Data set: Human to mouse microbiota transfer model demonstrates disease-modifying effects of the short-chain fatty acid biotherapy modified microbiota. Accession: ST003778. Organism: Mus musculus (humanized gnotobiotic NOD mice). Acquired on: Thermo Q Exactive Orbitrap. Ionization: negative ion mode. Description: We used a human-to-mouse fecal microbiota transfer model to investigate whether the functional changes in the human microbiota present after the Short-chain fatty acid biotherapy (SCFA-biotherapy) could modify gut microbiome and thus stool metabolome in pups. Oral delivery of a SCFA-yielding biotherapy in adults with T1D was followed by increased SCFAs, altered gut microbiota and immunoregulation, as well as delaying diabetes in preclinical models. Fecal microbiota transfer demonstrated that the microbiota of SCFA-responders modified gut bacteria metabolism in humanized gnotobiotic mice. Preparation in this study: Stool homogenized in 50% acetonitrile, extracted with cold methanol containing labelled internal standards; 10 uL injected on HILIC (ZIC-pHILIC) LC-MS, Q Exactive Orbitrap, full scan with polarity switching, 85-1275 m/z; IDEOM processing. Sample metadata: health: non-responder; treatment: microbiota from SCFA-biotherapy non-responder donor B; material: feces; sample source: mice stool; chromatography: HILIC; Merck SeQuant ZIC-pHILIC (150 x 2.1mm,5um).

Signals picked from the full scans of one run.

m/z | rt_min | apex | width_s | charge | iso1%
304.1031 | 14.85 | 2.7e6 | 24 | - | -
215.0559 | 14.86 | 3.2e6 | 21 | 1 | 10
130.0508 | 14.86 | 2.8e6 | 26 | - | -
146.0457 | 14.89 | 2.0e8 | 17 | 1 | 6
128.0352 | 14.89 | 1.1e7 | 18 | - | -
102.0559 | 14.89 | 3.3e6 | 19 | 1 | 5
306.0494 | 14.94 | 4.0e6 | 15 | 1 | 10
177.0403 | 14.97 | 1.1e7 | 26 | 1 | 7
174.0406 | 15.03 | 6.3e7 | 22 | 1 | 7
145.0618 | 15.03 | 1.5e7 | 15 | - | -
271.1411 | 15.03 | 1.4e7 | 16 | 1 | 12
240.0512 | 15.04 | 4.7e7 | 21 | 1 | 11
359.0617 | 15.04 | 3.1e6 | 21 | - | -
186.0406 | 15.06 | 1.1e7 | 23 | 1 | 9
226.0357 | 15.09 | 4.8e6 | 23 | 1 | 11
179.0559 | 15.12 | 5.5e6 | 49 | - | -
163.0611 | 15.12 | 5.5e6 | 19 | 1 | 7
217.0356 | 15.12 | 3.8e6 | 20 | 1 | 9
318.1304 | 15.17 | 1.6e7 | 16 | 1 | 14
253.1193 | 15.23 | 4.3e6 | 15 | 1 | 12
171.0063 | 15.24 | 3.4e6 | 14 | - | -
132.0301 | 15.26 | 4.4e7 | 16 | 1 | 5
137.0406 | 15.26 | 3.0e6 | 15 | - | -
299.1360 | 15.27 | 2.3e7 | 16 | 1 | 14
264.0724 | 15.35 | 4.6e6 | 18 | 1 | 11
116.0716 | 15.36 | 1.7e7 | 14 | 1 | 6
264.1087 | 15.38 | 5.9e6 | 17 | 1 | 10
124.0073 | 15.45 | 7.5e6 | 17 | - | -
214.0485 | 15.48 | 5.4e6 | 15 | - | -
327.0929 | 15.48 | 3.2e6 | 16 | 1 | 12
319.1143 | 15.55 | 4.0e6 | 17 | 1 | 16
257.1254 | 15.64 | 1.5e7 | 16 | 1 | 11
335.1458 | 15.64 | 4.2e6 | 19 | 1 | 15
253.0565 | 15.64 | 3.4e6 | 16 | 1 | 9
117.0192 | 15.68 | 7.3e7 | 18 | 1 | 5
147.0298 | 15.68 | 2.4e7 | 33 | - | -
211.0247 | 15.68 | 1.2e7 | 16 | 1 | 11
129.0192 | 15.73 | 3.0e6 | 17 | 1 | 6
294.0830 | 15.74 | 7.5e6 | 17 | - | -
271.0459 | 15.79 | 5.4e6 | 16 | - | -
